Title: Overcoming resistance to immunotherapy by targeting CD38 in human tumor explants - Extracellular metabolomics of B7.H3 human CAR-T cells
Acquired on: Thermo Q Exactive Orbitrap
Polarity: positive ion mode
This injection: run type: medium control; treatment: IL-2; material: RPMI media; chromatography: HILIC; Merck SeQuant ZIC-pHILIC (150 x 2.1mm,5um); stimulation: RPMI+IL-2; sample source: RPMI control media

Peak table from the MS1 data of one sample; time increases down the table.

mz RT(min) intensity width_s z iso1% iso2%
165.114 6.56 3.4e5 6 - - -
129.066 6.56 3.3e5 6 - - -
290.123 6.56 3.2e5 50 - - -
127.087 6.56 3.0e5 14 - - -
142.098 6.56 3.0e5 7 - - -
129.102 6.56 2.8e5 9 - - -
153.077 6.56 2.8e5 8 - - -
195.123 6.56 2.7e5 5 - - -
125.082 6.56 2.7e5 7 - - -
202.108 6.56 2.6e5 15 - - -
117.102 6.56 2.4e5 15 - - -
168.069 6.56 2.4e5 18 - - -
99.055 6.56 2.3e5 12 - - -
176.114 6.56 2.3e5 14 - - -
121.084 6.56 2.3e5 18 - - -
114.092 6.57 1.4e6 38 - - -
113.048 6.57 2.5e5 12 - - -
88.112 6.57 2.5e5 9 - - -
204.087 6.59 1.4e6 23 - - -
141.066 6.59 9.4e5 16 - - -
348.067 6.59 3.3e5 13 - - -
226.180 6.59 2.9e5 61 - - -
263.124 6.59 2.4e5 14 - - -
203.082 6.61 6.9e5 45 - - -
269.124 6.61 6.0e5 24 1 18 -
232.082 6.61 5.7e5 16 - - -
159.077 6.63 6.9e5 16 - - -
334.178 6.63 3.0e5 12 - - -
90.055 6.67 7.3e5 30 - - -
178.108 6.67 4.2e5 19 - - -
205.132 6.67 2.3e5 14 - - -
239.139 6.69 2.1e6 59 1 15 -
160.097 6.71 8.0e5 17 1 12 -
276.090 6.71 6.6e5 21 - - -
222.088 6.71 3.7e5 22 - - -
155.107 6.71 3.5e5 54 - - -
193.134 6.71 2.9e5 53 - - -
400.244 6.71 2.3e5 63 - - -
172.133 6.73 2.1e6 54 - - -
234.077 6.73 1.4e6 42 - - -
228.196 6.73 1.1e6 57 - - -
177.087 6.73 7.4e5 15 - - -
168.139 6.73 5.1e5 45 - - -
314.107 6.73 4.9e5 26 1 19 -
250.092 6.73 4.0e5 52 - - -
236.055 6.73 3.9e5 28 - - -
102.092 6.73 2.6e5 14 - - -
160.043 6.77 5.5e5 5 - - -
145.072 6.77 4.1e5 8 - - -
279.159 6.77 3.3e5 49 - - -
176.071 6.77 2.8e5 7 - - -
313.115 6.79 1.3e6 26 1 16 -
205.104 6.79 8.6e5 12 - - -
286.105 6.79 8.3e5 16 1 15 -
261.121 6.79 5.8e5 36 - - -
185.092 6.79 5.0e5 31 - - -
243.060 6.79 3.9e5 14 - - -
133.072 6.81 3.1e5 13 - - -
158.154 6.83 1.3e6 29 - - -
134.081 6.83 6.1e5 19 - - -
200.053 6.83 6.1e5 12 - - -
146.045 6.83 5.0e5 15 - - -
203.103 6.85 1.6e6 16 1 9 -
114.092 6.85 1.5e6 36 - - -
144.982 6.85 1.2e6 51 - - -
186.160 6.85 1.2e6 40 - - -
509.219 6.85 9.8e5 15 1 23 -
109.101 6.85 4.4e5 53 - - -
154.086 6.85 4.0e5 22 - - -
198.074 6.85 3.0e5 16 - - -
158.081 6.87 2.4e6 24 1 9 -
237.087 6.87 9.3e5 22 - - -
267.059 6.87 4.1e5 13 - - -
199.058 6.89 4.7e5 20 - - -
267.145 6.89 4.5e5 14 - - -
102.066 6.89 2.3e5 18 - - -
203.139 6.90 8.3e5 15 - - -
107.967 6.92 5.6e5 25 - - -
83.060 6.94 2.8e6 80 - - -
168.077 6.94 1.4e6 13 1 8 -
74.024 6.94 1.3e6 15 - - -
156.077 6.94 1.0e6 30 - - -
162.113 6.94 8.0e5 16 - - -
146.981 6.94 5.3e5 46 - - -
333.091 6.94 5.2e5 13 - - -
162.076 6.94 5.0e5 41 - - -
687.215 6.94 4.9e5 13 1 34 -
84.081 6.94 2.9e5 23 - - -
198.113 6.94 2.7e5 59 - - -
206.078 6.94 2.6e5 28 - - -
300.646 6.94 2.6e5 33 - - -
158.118 6.96 1.7e6 16 1 9 -
165.051 6.98 1.7e6 35 - - -
116.107 6.98 6.1e5 9 - - -
214.083 6.98 5.6e5 9 - - -
195.038 6.98 2.8e5 13 - - -
173.056 6.98 2.8e5 8 - - -
167.049 6.98 2.4e5 35 - - -
291.640 7.00 1.7e6 30 2 21 -
186.088 7.00 1.5e6 10 1 7 -
328.160 7.00 4.8e5 7 - - -
182.093 7.00 3.9e5 22 - - -
219.098 7.00 3.9e5 8 - - -
413.142 7.00 3.8e5 10 - - -
225.135 7.00 3.6e5 9 - - -
263.146 7.00 3.2e5 38 - - -
181.029 7.00 3.0e5 37 - - -
349.140 7.00 2.5e5 16 - - -
275.110 7.00 2.4e5 9 - - -
367.150 7.02 2.4e6 14 1 20 -
227.103 7.02 9.5e5 10 1 12 -
258.992 7.02 5.2e5 29 - - -
125.107 7.02 2.6e5 29 - - -
244.118 7.04 1.3e6 9 - - -
201.040 7.04 8.7e5 10 - - -
181.053 7.04 6.3e5 8 - - -
201.074 7.04 4.3e5 7 - - -
410.016 7.04 2.8e5 5 - - -
216.123 7.06 1.2e6 9 - - -
325.038 7.06 8.6e5 7 - - -
331.064 7.06 5.8e5 13 - - -
432.087 7.06 3.4e5 5 - - -
215.041 7.06 3.3e5 7 - - -
247.093 7.06 2.9e5 7 - - -
582.274 7.06 2.7e5 22 - - -
196.004 7.06 2.6e5 24 - - -
174.014 7.08 2.6e6 7 1 7 -
302.121 7.08 2.2e6 6 1 13 -
410.105 7.08 1.1e6 5 1 26 -
144.102 7.08 8.5e5 20 - - -
303.056 7.08 8.0e5 7 - - -
311.147 7.08 7.2e5 5 - - -
253.067 7.08 6.9e5 7 - - -
384.113 7.08 5.7e5 8 - - -
539.148 7.08 5.6e5 5 - - -
341.083 7.08 5.3e5 5 - - -
155.082 7.08 4.7e5 15 - - -
234.134 7.08 4.6e5 9 - - -
322.088 7.08 3.9e5 3 - - -
307.115 7.08 3.9e5 7 - - -
142.134 7.08 3.7e5 22 - - -
141.066 7.10 2.4e6 7 - - -
143.082 7.10 1.4e6 11 - - -
84.044 7.10 1.2e6 8 - - -
198.076 7.10 1.2e6 6 - - -
123.055 7.10 1.1e6 8 - - -
198.088 7.10 1.0e6 8 - - -
170.099 7.10 1.0e6 10 - - -
259.093 7.10 9.5e5 8 - - -
171.077 7.10 9.4e5 8 - - -
144.066 7.10 8.3e5 7 - - -
175.108 7.10 8.0e5 8 - - -
289.089 7.10 6.8e5 5 - - -
286.033 7.10 6.2e5 8 - - -
272.135 7.10 6.0e5 7 - - -
242.114 7.10 5.9e5 7 - - -
180.066 7.10 5.6e5 6 - - -
152.032 7.10 5.5e5 8 - - -
256.093 7.10 5.3e5 7 - - -
355.055 7.10 4.9e5 8 - - -
160.097 7.10 4.7e5 7 - - -
211.069 7.10 4.0e5 5 - - -
132.066 7.10 3.9e5 49 - - -
284.113 7.10 2.3e5 6 - - -
188.092 7.10 2.3e5 12 - - -
170.068 7.10 2.3e5 8 - - -
192.075 7.12 1.3e6 8 - - -
136.043 7.12 8.4e5 7 - - -
184.072 7.12 6.2e5 7 - - -
145.097 7.12 4.5e5 10 - - -
170.081 7.12 4.5e5 7 - - -
192.087 7.12 4.2e5 5 - - -
80.050 7.12 4.1e5 7 - - -
369.112 7.12 3.6e5 9 - - -
456.116 7.12 3.3e5 6 - - -
161.092 7.12 3.3e5 9 - - -
398.141 7.12 3.0e5 10 - - -
189.087 7.12 3.0e5 9 - - -
406.244 7.12 3.0e5 7 - - -
121.040 7.12 2.9e5 8 - - -
153.066 7.12 2.9e5 8 - - -
258.109 7.12 2.8e5 8 - - -
96.068 7.12 2.6e5 8 - - -
284.134 7.12 2.6e5 6 - - -
397.149 7.12 2.5e5 6 - - -
354.103 7.12 2.5e5 18 - - -
159.077 7.12 2.5e5 5 - - -
266.102 7.12 2.3e5 6 - - -
73.078 7.12 2.3e5 6 - - -
171.090 7.14 2.2e6 10 1 11 -
118.092 7.14 1.3e6 11 - - -
295.129 7.14 1.2e6 8 - - -
118.080 7.14 1.0e6 9 - - -
126.103 7.14 9.4e5 10 - - -
201.087 7.14 7.7e5 7 - - -
118.100 7.14 5.4e5 8 - - -
344.134 7.14 4.7e5 8 - - -
154.050 7.14 4.3e5 8 - - -
347.091 7.14 3.5e5 7 - - -
287.087 7.14 3.5e5 13 - - -
